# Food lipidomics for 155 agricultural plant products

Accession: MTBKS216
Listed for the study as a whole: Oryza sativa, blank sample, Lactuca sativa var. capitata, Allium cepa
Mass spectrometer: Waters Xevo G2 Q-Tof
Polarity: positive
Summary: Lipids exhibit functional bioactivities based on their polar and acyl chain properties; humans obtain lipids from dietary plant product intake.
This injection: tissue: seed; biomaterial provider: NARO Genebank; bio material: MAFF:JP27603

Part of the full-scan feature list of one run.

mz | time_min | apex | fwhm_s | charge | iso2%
521.3476 | 1.81 | 7.5e2 | 2 | - | -
702.5477 | 1.81 | 6.6e2 | 2 | - | -
251.1839 | 1.81 | 2.0e3 | 3 | - | -
570.4585 | 1.81 | 8.9e2 | 2 | - | -
125.0975 | 1.81 | 7.1e2 | 2 | - | -
627.3427 | 1.81 | 7.0e2 | 7 | - | -
302.2017 | 1.81 | 5.9e2 | 2 | - | -
187.0956 | 1.82 | 1.1e3 | 2 | - | -
171.1516 | 1.82 | 9.5e2 | 6 | - | -
267.1615 | 1.82 | 9.1e2 | 5 | - | -
280.1629 | 1.82 | 8.8e2 | 3 | - | -
195.0984 | 1.82 | 7.9e2 | 2 | - | -
319.2253 | 1.82 | 7.4e2 | 2 | - | -
209.1165 | 1.82 | 1.3e3 | 1 | - | -
391.2770 | 1.82 | 1.1e3 | 3 | - | -
322.2763 | 1.82 | 1.1e3 | 3 | - | -
183.1374 | 1.82 | 6.4e2 | 4 | - | -
297.2393 | 1.83 | 1.7e3 | 2 | - | -
137.0949 | 1.83 | 1.3e3 | 1 | - | -
229.1436 | 1.83 | 1.3e3 | 21 | - | -
195.1232 | 1.83 | 9.2e2 | 7 | - | -
129.1012 | 1.83 | 9.2e2 | 4 | - | -
111.0818 | 1.83 | 8.7e2 | 4 | - | -
255.1213 | 1.83 | 7.4e2 | 3 | - | -
230.1409 | 1.83 | 7.3e2 | 2 | - | -
622.3760 | 1.83 | 1.0e3 | 5 | 1 | -
274.1693 | 1.83 | 6.6e2 | 7 | - | -
223.1337 | 1.83 | 6.4e2 | 6 | - | -
295.1905 | 1.83 | 6.2e2 | 2 | - | -
255.1592 | 1.84 | 1.5e3 | 8 | - | -
304.1716 | 1.84 | 6.1e2 | 2 | - | -
129.0939 | 1.84 | 6.2e2 | 2 | - | -
272.1499 | 1.84 | 6.2e2 | 2 | - | -
251.1617 | 1.84 | 6.2e2 | 2 | - | -
227.2002 | 1.84 | 1.1e3 | 7 | - | -
627.3277 | 1.84 | 8.6e2 | 4 | - | -
281.2461 | 1.84 | 8.2e2 | 2 | - | -
127.1114 | 1.84 | 7.5e2 | 16 | - | -
746.5489 | 1.84 | 7.1e2 | 4 | - | -
247.2280 | 1.84 | 6.0e2 | 3 | - | -
304.1796 | 1.84 | 5.8e2 | 5 | - | -
179.1072 | 1.85 | 7.7e2 | 2 | - | -
487.2951 | 1.86 | 1.5e3 | 4 | 1 | -
391.2824 | 1.86 | 9.0e2 | 3 | - | -
545.3372 | 1.86 | 8.9e2 | 4 | - | -
269.1786 | 1.86 | 7.1e2 | 3 | - | -
267.1236 | 1.86 | 6.5e2 | 3 | - | -
193.1427 | 1.87 | 1.1e3 | 3 | - | -
227.2021 | 1.87 | 7.0e2 | 5 | - | -
197.1519 | 1.87 | 6.7e2 | 5 | - | -
101.0601 | 1.87 | 6.0e2 | 9 | - | -
269.2504 | 1.88 | 1.6e3 | 6 | - | -
244.1556 | 1.88 | 1.0e3 | 9 | - | -
213.1096 | 1.88 | 1.0e3 | 6 | - | -
262.1667 | 1.88 | 7.2e2 | 4 | - | -
258.1747 | 1.88 | 7.2e2 | 4 | - | -
518.3244 | 1.89 | 1.0e3 | 5 | - | -
201.1176 | 1.89 | 6.9e2 | 4 | - | -
153.0921 | 1.90 | 8.5e2 | 6 | - | -
257.1348 | 1.90 | 6.3e2 | 4 | - | -
526.4271 | 1.91 | 6.6e2 | 5 | - | -
251.1884 | 1.92 | 1.1e3 | 7 | - | -
302.1954 | 1.92 | 8.6e2 | 6 | - | -
424.3613 | 1.92 | 6.6e2 | 2 | - | -
127.0735 | 1.93 | 7.5e2 | 9 | - | -
251.1298 | 1.94 | 6.2e2 | 5 | - | -
476.2770 | 1.96 | 9.4e2 | 3 | - | -
245.1399 | 1.96 | 8.2e2 | 5 | - | -
380.3313 | 1.96 | 7.9e2 | 1 | - | -
276.1432 | 1.96 | 7.1e2 | 3 | - | -
179.1079 | 1.96 | 6.6e2 | 5 | - | -
181.0857 | 1.96 | 6.5e2 | 11 | - | -
149.9286 | 1.96 | 1.6e3 | 4 | - | -
139.0494 | 1.96 | 9.5e2 | 13 | - | -
476.2701 | 1.96 | 9.2e2 | 4 | - | -
246.1691 | 1.96 | 9.0e2 | 11 | - | -
293.1671 | 1.96 | 5.8e2 | 3 | - | -
253.1374 | 1.97 | 8.4e2 | 4 | - | -
318.1936 | 1.97 | 8.0e2 | 4 | - | -
169.1239 | 1.97 | 7.9e2 | 3 | - | -
209.1191 | 1.97 | 7.4e2 | 2 | - | -
311.2947 | 1.97 | 2.2e3 | 3 | - | -
228.1975 | 1.97 | 1.3e3 | 9 | - | -
171.1015 | 1.97 | 1.1e3 | 16 | - | -
139.0747 | 1.97 | 6.8e2 | 2 | - | -
225.1114 | 1.98 | 1.1e3 | 23 | - | -
195.1284 | 1.98 | 6.8e2 | 3 | - | -
197.1550 | 1.98 | 6.5e2 | 6 | - | -
167.1071 | 1.98 | 1.2e3 | 7 | - | -
228.1939 | 1.99 | 1.4e3 | 6 | - | -
195.0979 | 1.99 | 1.0e3 | 5 | - | -
239.1619 | 1.99 | 7.6e2 | 2 | - | -
405.2622 | 1.99 | 7.4e2 | 6 | - | -
197.1498 | 1.99 | 6.1e2 | 3 | - | -
567.3993 | 1.99 | 5.9e2 | 1 | - | -
438.3766 | 1.99 | 5.8e2 | 6 | - | -
225.1478 | 1.99 | 7.9e2 | 3 | - | -
137.0955 | 1.99 | 7.8e2 | 11 | - | -
193.1405 | 1.99 | 7.2e2 | 3 | - | -
244.1515 | 1.99 | 6.8e2 | 1 | - | -
185.0789 | 1.99 | 5.9e2 | 2 | - | -
157.0867 | 2.00 | 1.4e3 | 10 | - | -
213.1467 | 2.00 | 7.9e2 | 1 | - | -
251.1855 | 2.00 | 7.5e2 | 2 | - | -
188.9566 | 2.00 | 1.3e3 | 3 | - | -
195.1377 | 2.00 | 1.0e3 | 15 | - | -
262.1623 | 2.00 | 9.1e2 | 3 | - | -
185.0826 | 2.00 | 7.5e2 | 2 | - | -
243.1235 | 2.00 | 7.8e2 | 5 | - | -
269.1750 | 2.00 | 7.3e2 | 8 | - | -
261.2187 | 2.01 | 1.3e3 | 4 | - | -
336.3237 | 2.01 | 1.0e3 | 2 | - | -
275.2605 | 2.01 | 9.6e2 | 5 | - | -
255.1973 | 2.01 | 8.5e2 | 4 | - | -
862.5479 | 2.01 | 6.6e2 | 10 | - | -
311.2919 | 2.01 | 1.7e3 | 6 | - | -
253.1443 | 2.01 | 8.7e2 | 5 | - | -
280.1642 | 2.01 | 8.4e2 | 6 | - | -
570.4513 | 2.01 | 7.6e2 | 2 | - | -
285.1690 | 2.01 | 6.5e2 | 4 | - | -
393.2767 | 2.01 | 6.0e2 | 2 | - | -
165.0904 | 2.01 | 6.0e2 | 1 | - | -
234.1341 | 2.01 | 5.7e2 | 2 | - | -
171.1472 | 2.02 | 1.5e3 | 10 | - | -
830.5529 | 2.02 | 1.3e3 | 1 | - | -
213.1132 | 2.02 | 1.7e3 | 8 | - | -
267.1485 | 2.02 | 8.7e2 | 4 | - | -
255.1242 | 2.02 | 7.0e2 | 12 | - | -
614.4833 | 2.03 | 8.2e2 | 6 | - | -
299.2558 | 2.03 | 1.2e3 | 1 | - | -
195.1325 | 2.03 | 1.1e3 | 3 | - | -
526.4238 | 2.03 | 9.9e2 | 3 | - | -
261.2239 | 2.03 | 9.8e2 | 3 | - | -
199.0937 | 2.03 | 7.3e2 | 3 | - | -
311.2958 | 2.04 | 1.3e3 | 3 | - | -
391.2812 | 2.04 | 9.2e2 | 8 | - | -
283.1531 | 2.04 | 9.0e2 | 3 | - | -
281.2460 | 2.04 | 8.6e2 | 5 | - | -
496.3265 | 2.04 | 8.0e2 | 1 | - | -
391.2229 | 2.04 | 6.3e2 | 3 | - | -
107.0684 | 2.04 | 5.7e2 | 3 | - | -
211.1326 | 2.04 | 2.1e3 | 15 | - | -
225.1863 | 2.04 | 6.1e2 | 5 | - | -
153.0910 | 2.04 | 9.6e2 | 3 | - | -
598.3861 | 2.04 | 8.7e2 | 2 | - | -
482.4072 | 2.04 | 7.1e2 | 4 | - | -
272.1484 | 2.04 | 7.1e2 | 2 | - | -
127.0741 | 2.04 | 6.6e2 | 3 | - | -
163.1334 | 2.04 | 6.0e2 | 4 | - | -
275.2569 | 2.05 | 1.6e3 | 4 | - | -
171.1520 | 2.05 | 1.0e3 | 2 | - | -
312.2971 | 2.05 | 8.6e2 | 5 | - | -
197.1547 | 2.05 | 7.2e2 | 8 | - | -
598.3754 | 2.05 | 6.2e2 | 2 | - | -
199.1010 | 2.06 | 6.2e2 | 4 | - | -
260.1482 | 2.06 | 1.6e3 | 12 | - | -
188.9581 | 2.06 | 1.2e3 | 14 | - | -
227.1984 | 2.06 | 8.9e2 | 2 | - | -
295.1876 | 2.06 | 5.8e2 | 3 | - | -
526.4344 | 2.06 | 5.8e2 | 3 | - | -
276.1424 | 2.06 | 5.7e2 | 2 | - | -
193.1214 | 2.07 | 1.0e3 | 2 | - | -
244.1549 | 2.07 | 9.6e2 | 9 | - | -
141.0896 | 2.07 | 9.4e2 | 5 | - | -
239.1271 | 2.07 | 8.8e2 | 6 | - | -
115.0746 | 2.07 | 8.5e2 | 12 | - | -
318.1928 | 2.07 | 6.3e2 | 3 | - | -
674.4384 | 2.08 | 2.1e3 | 6 | 1 | -
157.0859 | 2.08 | 1.2e3 | 15 | - | -
139.0495 | 2.08 | 9.5e2 | 3 | - | -
480.3039 | 2.08 | 8.0e2 | 2 | - | -
169.1216 | 2.08 | 5.8e2 | 2 | - | -
269.2467 | 2.08 | 1.6e3 | 19 | - | -
185.1189 | 2.08 | 8.6e2 | 8 | - | -
119.0881 | 2.08 | 7.8e2 | 6 | - | -
213.1460 | 2.08 | 6.7e2 | 3 | - | -
179.1082 | 2.08 | 6.1e2 | 6 | - | -
201.1111 | 2.08 | 9.3e2 | 14 | - | -
195.0989 | 2.08 | 8.5e2 | 2 | - | -
241.1058 | 2.08 | 7.7e2 | 2 | - | -
288.1785 | 2.09 | 7.7e2 | 5 | - | -
321.2435 | 2.09 | 6.6e2 | 3 | - | -
151.0941 | 2.09 | 1.2e3 | 1 | - | -
255.1954 | 2.09 | 1.1e3 | 2 | - | -
246.1701 | 2.09 | 1.0e3 | 5 | - | -
139.0755 | 2.09 | 7.3e2 | 6 | - | -
170.1278 | 2.10 | 1.7e3 | 11 | - | -
229.1409 | 2.10 | 1.5e3 | 2 | - | -
187.0959 | 2.10 | 8.0e2 | 13 | - | -
127.0750 | 2.10 | 7.6e2 | 1 | - | -
297.2427 | 2.10 | 6.3e2 | 3 | - | -
111.0810 | 2.10 | 5.7e2 | 6 | - | -
223.1319 | 2.10 | 1.6e3 | 2 | - | -
288.1846 | 2.10 | 6.4e2 | 2 | - | -
165.0910 | 2.10 | 5.7e2 | 6 | - | -
830.5426 | 2.11 | 7.9e2 | 10 | - | -
830.5754 | 2.11 | 7.9e2 | 5 | - | -
285.2387 | 2.11 | 5.8e2 | 3 | - | -
267.1516 | 2.11 | 1.1e3 | 3 | - | -
254.2496 | 2.11 | 6.9e2 | 3 | - | -
